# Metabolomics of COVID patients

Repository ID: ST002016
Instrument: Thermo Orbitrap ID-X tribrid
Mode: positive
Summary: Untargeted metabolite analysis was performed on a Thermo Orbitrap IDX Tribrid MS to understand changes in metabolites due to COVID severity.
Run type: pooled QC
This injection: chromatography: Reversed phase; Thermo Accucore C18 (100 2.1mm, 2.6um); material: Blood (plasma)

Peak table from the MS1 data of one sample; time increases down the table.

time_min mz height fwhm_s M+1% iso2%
2.30 98.9844 1.3e6 4 - -
2.30 207.0177 5.1e5 9 - -
2.30 208.9753 2.4e5 9 - -
2.30 124.0281 2.3e5 5 - -
2.30 133.0334 2.1e5 4 - -
2.31 177.1022 9.9e5 7 - -
2.31 288.1193 2.7e5 8 - -
2.31 306.1549 1.8e5 4 - -
2.32 293.0884 8.6e5 10 - -
2.32 74.0603 4.2e5 9 - -
2.32 220.1292 3.8e5 10 - -
2.32 235.0855 3.7e5 8 - -
2.32 88.0759 3.4e5 13 - -
2.32 233.1134 2.5e5 8 - -
2.32 231.1340 2.0e5 4 - -
2.32 261.1446 2.0e5 5 - -
2.32 285.0766 1.7e5 3 - -
2.32 194.0392 1.6e5 4 - -
2.33 245.0769 1.1e6 4 9 -
2.33 267.0589 5.6e5 4 - -
2.33 243.0547 5.3e5 6 - -
2.33 230.1864 3.5e5 5 - -
2.33 329.0294 2.8e5 5 - -
2.34 233.1246 1.8e6 4 10 -
2.34 100.0759 4.6e5 16 - -
2.34 175.0901 2.5e5 6 - -
2.34 293.1134 2.3e5 17 - -
2.34 263.1239 2.0e5 4 - -
2.34 84.0810 1.8e5 6 - -
2.35 142.0864 2.9e5 4 - -
2.35 173.0921 1.9e5 5 - -
2.36 98.9844 1.4e6 9 - -
2.36 344.1340 1.4e6 6 13 -
2.36 158.0812 2.8e5 5 - -
2.36 326.1236 2.5e5 6 - -
2.36 127.0390 1.7e5 4 - -
2.37 86.0603 1.3e6 7 - -
2.37 88.0395 3.0e5 35 - -
2.37 372.0237 1.5e5 7 - -
2.39 205.0820 1.1e6 47 11 -
2.39 233.1497 4.5e5 5 - -
2.39 188.0554 3.5e5 6 - -
2.39 235.1034 1.6e5 6 - -
2.39 227.0639 1.6e5 6 - -
2.41 144.1020 3.9e5 8 - -
2.42 129.0659 1.9e6 3 5 -
2.42 74.0967 4.1e5 12 - -
2.42 235.0855 3.4e5 6 - -
2.42 259.0924 2.1e5 5 - -
2.43 160.0605 1.2e6 14 - -
2.43 300.1555 2.4e5 4 - -
2.43 175.1441 1.8e5 11 - -
2.43 322.0771 1.5e5 10 - -
2.44 293.0892 8.1e5 12 - -
2.45 102.0552 1.2e6 8 - -
2.45 307.1137 1.1e6 25 - -
2.45 100.1123 9.7e5 2 6 -
2.45 237.0870 3.9e5 5 15 -
2.45 299.0366 3.7e5 6 - -
2.45 166.0723 2.3e5 3 - -
2.45 245.1609 1.7e5 4 - -
2.46 188.1155 2.9e5 4 - -
2.47 174.0584 1.6e5 4 - -
2.48 86.0966 1.5e6 5 - -
2.48 100.1123 1.4e6 3 4 -
2.48 186.1125 7.0e5 5 9 -
2.48 307.0833 6.1e5 6 24 -
2.48 175.0866 2.9e5 4 - -
2.48 275.1239 1.7e5 6 - -
2.49 203.0816 1.6e6 4 15 -
2.49 316.0963 3.0e5 4 - -
2.49 180.0516 1.7e5 4 - -
2.50 293.0888 8.8e5 9 - -
2.50 235.0856 3.9e5 8 - -
2.50 218.0482 2.1e5 3 - -
2.51 153.0407 1.6e6 4 5 -
2.51 114.0663 5.2e5 41 - -
2.52 344.3424 2.6e5 56 - -
2.52 203.1390 2.0e5 5 - -
2.52 99.0079 1.9e5 29 - -
2.53 72.0810 7.7e5 4 - -
2.53 145.0318 4.1e5 6 - -
2.54 102.0551 1.2e6 5 - -
2.54 143.0816 6.2e5 7 8 -
2.54 294.0958 6.0e5 31 - -
2.54 172.1445 5.6e5 4 - -
2.54 349.0543 2.8e5 26 - -
2.54 189.1234 2.7e5 5 - -
2.54 343.1071 2.2e5 3 - -
2.54 194.1176 1.9e5 6 - -
2.54 181.0356 1.8e5 4 - -
2.54 186.1489 1.7e5 6 - -
2.54 258.1085 1.7e5 4 - -
2.55 371.0199 1.3e6 50 8 -
2.55 343.3390 1.1e6 141 - -
2.55 261.1445 3.8e5 4 - -
2.55 112.0507 3.8e5 5 - -
2.55 199.0462 3.4e5 8 - -
2.55 303.1124 3.3e5 4 - -
2.55 144.0656 3.0e5 8 - -
2.55 190.0710 2.2e5 10 - -
2.55 296.1055 2.1e5 69 - -
2.55 308.1170 1.6e5 25 - -
2.56 185.0921 3.1e5 5 - -
2.57 242.0943 7.1e5 5 - -
2.57 174.1238 4.3e5 4 - -
2.58 86.0966 1.2e6 13 - -
2.58 102.0551 1.2e6 5 - -
2.58 462.1757 6.2e5 5 30 -
2.58 214.0823 3.0e5 5 - -
2.58 203.0928 2.3e5 5 - -
2.58 244.0913 2.3e5 4 - -
2.59 86.0602 1.1e6 2 - -
2.59 145.0496 6.0e5 6 - -
2.59 74.0967 4.0e5 4 - -
2.59 235.1016 1.8e5 14 - -
2.59 397.1063 1.7e5 4 - -
2.60 193.0680 6.0e5 5 - -
2.60 170.0653 3.9e5 4 24 -
2.60 205.0529 2.6e5 5 - -
2.60 385.1287 2.0e5 4 - -
2.61 166.0261 1.1e6 26 - -
2.61 199.0826 1.9e5 4 - -
2.62 260.1492 9.0e5 4 11 -
2.62 203.0485 5.2e5 7 9 -
2.62 277.1759 2.3e5 4 - -
2.63 293.0888 8.6e5 12 - -
2.63 146.0812 8.6e5 5 - -
2.63 235.0854 4.9e5 10 - -
2.63 354.0118 1.6e5 66 - -
2.64 129.0659 6.3e5 6 8 -
2.64 168.0631 4.4e5 5 - -
2.64 74.0966 4.0e5 3 - -
2.65 88.0759 3.8e5 34 - -
2.65 189.1233 2.3e5 4 - -
2.66 102.0551 1.2e6 5 - -
2.66 79.0215 9.7e5 3 - -
2.66 174.9914 6.0e5 43 - -
2.66 244.0141 4.3e5 52 - -
2.66 326.1269 2.5e5 9 - -
2.66 188.1281 2.3e5 5 - -
2.67 300.1078 2.4e5 5 - -
2.69 229.6397 8.4e5 5 17 -
2.69 288.0042 8.3e5 49 - -
2.69 169.0472 1.5e5 6 - -
2.69 206.1176 1.5e5 4 - -
2.70 164.0740 6.3e5 4 - -
2.70 74.0967 4.0e5 26 - -
2.70 215.1755 2.1e5 4 - -
2.71 98.9844 1.2e6 6 - -
2.71 235.0994 4.5e5 31 - -
2.71 522.0891 1.8e5 49 - -
2.72 230.1517 1.6e5 3 - -
2.73 175.0313 7.5e5 50 - -
2.73 130.9653 6.3e5 46 - -
2.74 233.1264 2.9e5 4 21 -
2.74 233.1133 2.5e5 10 - -
2.75 99.0443 8.6e5 5 - -
2.75 294.0958 5.1e5 8 - -
2.76 293.0887 9.2e5 12 - -
2.76 286.1287 6.3e5 4 12 -
2.76 235.0855 4.8e5 12 - -
2.76 290.1349 4.6e5 6 - -
2.76 230.1388 3.5e5 5 - -
2.76 187.0278 2.5e5 5 - -
2.77 102.0551 1.3e6 8 - -
2.77 234.0796 1.9e5 5 - -
2.77 268.1042 1.9e5 4 - -
2.78 251.1060 7.2e5 5 - -
2.79 226.0936 8.0e5 4 12 -
2.79 262.0381 6.1e5 16 15 -
2.79 144.0656 4.0e5 17 - -
2.79 152.0567 2.6e5 3 - -
2.80 116.9860 1.3e6 26 - -
2.80 79.0214 9.4e5 8 - -
2.80 294.0958 5.1e5 2 - -
2.80 189.0434 1.8e5 4 - -
2.80 88.9528 1.7e5 28 - -
2.81 160.0757 1.9e6 4 7 -
2.81 271.0925 5.9e5 4 16 -
2.81 155.0815 3.9e5 5 - -
2.81 367.9912 2.4e5 42 - -
2.82 177.1021 2.1e5 4 - -
2.82 191.0815 2.1e5 5 - -
2.83 159.0764 5.9e5 55 - -
2.84 116.9860 1.3e6 2 4 -
2.84 98.9844 1.2e6 5 - -
2.84 79.0214 9.2e5 4 - -
2.84 293.1074 7.0e5 16 - -
2.84 347.0126 5.6e5 49 - -
2.84 217.1183 2.4e5 4 - -
2.84 227.0663 1.8e5 4 - -
2.85 190.1438 2.6e5 6 - -
2.85 293.1144 1.8e5 11 - -
2.85 188.1281 1.8e5 4 - -
2.85 447.9722 1.7e5 23 - -
2.85 152.9692 1.6e5 42 - -
2.85 244.0637 1.6e5 3 - -
2.86 331.0450 8.0e5 89 - -
2.86 187.0577 2.8e5 5 - -
2.86 168.0656 2.6e5 5 - -
2.86 127.0391 1.8e5 40 - -
2.86 101.0086 1.5e5 36 - -
2.87 136.0394 3.3e5 5 - -
2.87 88.0395 3.2e5 27 - -
2.87 148.9758 1.7e5 43 - -
2.88 116.0707 5.9e5 12 - -
2.88 104.9483 1.9e5 34 - -
2.88 175.0479 1.9e5 8 - -
2.89 101.0599 5.2e5 7 - -
2.89 182.0812 2.2e5 17 - -
2.90 151.0965 9.1e5 4 - -
2.90 235.0492 6.5e5 4 - -
2.90 220.0210 5.4e5 4 - -
2.90 462.1758 3.0e5 4 26 -
2.90 89.0599 2.7e5 4 - -
2.90 288.1444 2.7e5 4 - -
2.91 189.0524 2.0e5 5 - -
2.91 237.0183 1.7e5 4 - -
2.92 147.1129 1.6e5 18 - -
2.93 98.9844 1.1e6 11 - -
2.93 174.0550 2.6e5 4 - -
2.93 118.0653 2.4e5 5 - -
2.93 210.0893 1.8e5 3 - -
2.94 136.0758 1.5e6 3 7 -
2.94 146.0601 8.7e5 3 8 -
2.94 120.0445 4.7e5 3 - -
2.94 163.0866 4.5e5 4 - -
2.94 150.0550 2.8e5 4 - -
2.95 116.9861 1.5e6 6 - -
2.95 224.1282 8.2e5 4 13 -
2.95 180.1020 2.0e5 6 - -
2.95 416.1106 1.6e5 4 - -
2.96 293.0888 8.0e5 20 - -
2.96 235.0855 4.6e5 10 - -
2.97 94.0654 1.8e6 2 - -
2.97 131.9614 2.4e5 40 - -
2.98 166.0261 1.1e6 16 - -
2.98 276.1443 6.9e5 4 13 -
2.98 294.1547 5.4e5 6 - -
2.98 219.1340 4.5e5 5 - -
2.98 235.0870 3.2e5 4 - -
2.98 371.1447 1.6e5 4 - -
2.99 160.0605 1.1e6 34 - -
2.99 294.0958 5.7e5 17 - -
2.99 160.0968 2.9e5 5 - -
2.99 153.0546 1.6e5 5 - -
3.00 257.1132 1.7e6 5 14 -
3.00 195.0652 8.9e5 4 12 -
3.00 293.1079 7.0e5 9 - -
3.00 102.9704 5.8e5 49 - -
3.00 220.0639 2.7e5 13 - -
3.00 134.0449 2.6e5 52 - -
3.00 98.0602 2.3e5 6 - -
3.00 130.1591 2.1e5 53 - -
3.00 357.0082 1.9e5 5 - -
3.01 102.0552 1.3e6 12 - -
3.01 189.0434 1.3e6 5 - -
3.01 184.0605 6.6e5 8 13 -
3.01 88.0759 5.6e5 10 - -
3.01 235.1028 2.0e5 6 - -
3.01 293.1141 1.8e5 11 - -
3.02 79.0214 7.6e5 4 - -
3.02 235.0973 6.4e5 5 - -
3.02 235.1004 4.5e5 2 - -
3.02 87.0807 2.5e5 6 - -
3.02 127.0730 2.1e5 4 - -
3.02 256.1179 1.9e5 3 - -
3.02 189.0636 1.9e5 4 - -
3.02 222.9910 1.6e5 4 - -
3.03 141.0523 1.4e6 4 5 -
3.03 293.0894 6.6e5 23 - -
3.03 263.0874 6.1e5 91 - -
3.03 123.0554 4.5e5 5 - -
3.03 220.9954 3.7e5 5 - -
3.03 138.0428 2.9e5 4 - -
3.03 307.1065 2.6e5 4 - -
3.03 221.0333 2.0e5 5 - -
3.03 275.0804 1.7e5 4 - -
3.03 321.0858 2.5e5 4 - -
3.03 144.0404 2.2e5 4 - -
3.03 106.9639 1.6e5 35 - -
3.04 245.1495 4.3e5 8 - -
3.04 254.1612 2.6e5 4 - -
3.04 252.1232 1.7e5 3 - -
3.04 119.0816 1.7e5 35 - -
3.05 326.0872 3.8e5 5 - -
3.06 201.0071 1.9e5 2 - -
3.07 199.1805 3.3e5 90 - -
3.07 284.1495 3.1e5 5 - -
3.07 136.9542 2.5e5 34 - -
3.08 95.0493 1.3e6 2 - -
3.08 104.0578 1.1e6 2 - -
3.08 202.1438 3.1e5 5 - -
3.10 77.0387 4.8e5 2 - -
3.10 316.0963 3.6e5 4 - -
3.11 93.0701 9.5e5 6 - -
3.11 79.0544 8.5e5 6 - -
3.11 331.1655 3.6e5 3 - -
3.11 148.0757 3.0e5 6 - -
3.12 511.0886 1.2e6 6 20 -
3.12 94.0415 9.1e5 5 - -
3.12 188.0683 6.5e5 3 - -
3.12 250.0389 4.4e5 4 - -
3.12 119.0731 4.3e5 6 - -
3.12 135.0805 3.9e5 4 - -
3.12 173.5355 3.3e5 3 - -
3.12 105.0700 2.9e5 5 - -
3.12 118.0653 2.5e5 6 - -
3.12 664.3470 2.3e5 5 - -
3.12 502.0935 1.6e5 7 - -
3.13 95.0493 1.9e6 4 - -
3.13 91.0544 1.3e6 5 - -
3.13 77.0388 4.9e5 3 - -
3.13 453.0831 3.2e5 7 - -
3.13 415.2078 2.1e5 5 - -
3.13 166.6827 2.1e5 4 - -
3.13 119.7162 1.8e5 3 - -
3.13 73.8163 1.8e5 4 - -
3.14 109.0649 4.1e5 5 - -
3.14 384.1224 3.9e5 5 - -
3.14 102.0466 3.2e5 2 - -
3.14 257.0746 1.9e5 5 - -
3.15 166.0936 1.4e6 5 - -
3.15 166.0808 1.3e6 6 - -
3.15 447.1070 6.8e5 6 - -
3.15 217.1184 5.8e5 5 - -
3.15 279.1013 4.2e5 6 - -
3.15 250.1285 3.6e5 5 - -
3.16 166.0922 9.6e5 6 - -
3.16 324.1556 6.0e5 5 - -
3.16 166.0961 4.7e5 3 - -
3.16 444.2381 1.6e5 4 - -
3.17 124.0757 3.4e5 3 - -
3.17 77.0388 3.0e5 2 - -
3.17 199.1078 2.6e5 5 - -
3.17 111.0554 1.6e5 6 - -
3.18 293.0880 5.9e5 3 - -
3.18 120.0782 5.0e5 4 - -
3.18 235.0851 3.7e5 3 - -
3.18 127.0503 2.0e5 4 - -
3.20 447.9724 1.8e5 7 - -
3.21 270.1701 3.2e5 4 - -
3.21 354.0119 1.8e5 10 - -
3.21 261.1558 1.7e5 3 - -
3.22 189.1235 2.0e5 4 - -
3.22 122.0965 2.0e5 13 - -
3.22 144.0656 1.6e5 8 - -
3.23 98.9844 9.1e5 28 - -
3.23 293.0885 7.6e5 13 - -
3.23 204.1231 5.0e5 11 11 -
3.23 221.0050 4.3e5 5 - -
3.23 249.0541 1.8e5 13 - -
3.24 102.0552 1.2e6 3 - -
3.24 116.0707 5.9e5 72 - -
3.24 235.0855 5.1e5 13 - -
3.24 208.1003 3.5e5 4 - -
3.26 271.0926 8.2e5 4 12 -
3.26 79.0215 6.7e5 46 - -
3.27 180.1383 6.8e5 10 - -
3.27 166.0902 1.7e5 3 - -
3.28 493.1816 9.9e5 6 25 -
3.28 229.1548 2.5e5 8 - -
3.28 373.1605 2.2e5 5 - -
3.29 102.1279 9.7e5 5 - -
3.29 412.0551 7.6e5 7 20 -
3.29 388.1350 6.2e5 7 20 -
3.29 384.0222 2.3e5 7 - -
3.29 461.1401 2.1e5 6 - -
3.29 384.0602 1.7e5 7 - -
3.30 350.0846 1.9e6 7 17 -
3.30 345.1292 1.1e6 6 13 -
3.30 293.1079 8.0e5 26 - -
3.30 110.0602 4.6e5 7 - -
3.30 329.5739 3.7e5 7 20 -
3.30 241.0931 2.3e5 4 - -
3.30 293.1138 1.9e5 12 - -
3.30 148.0393 1.8e5 5 - -
3.30 401.1917 1.6e5 7 - -
3.30 235.1037 1.5e5 6 - -
3.31 347.0761 8.3e5 5 35 -
3.31 366.0495 6.9e5 7 16 -
3.31 167.0564 6.0e5 5 - -
3.31 655.1977 4.0e5 4 28 -
3.31 366.0584 2.4e5 7 - -
3.31 427.1711 2.3e5 6 - -
3.31 504.1825 2.2e5 7 - -
3.32 241.0697 5.5e5 6 28 -
3.33 235.0981 6.8e5 14 - -
3.33 182.0673 4.5e5 5 - -
3.34 384.1223 4.5e5 4 - -
3.34 216.0689 3.2e5 7 - -
3.35 294.0957 4.5e5 3 - -
3.35 202.1439 3.9e5 5 - -
3.36 261.1557 2.7e5 4 - -
3.37 186.0583 9.5e5 6 - -
3.37 183.0513 5.6e5 4 - -
3.39 134.9588 6.5e5 32 - -
3.39 522.0890 2.0e5 11 - -
3.39 123.0442 1.7e5 22 - -
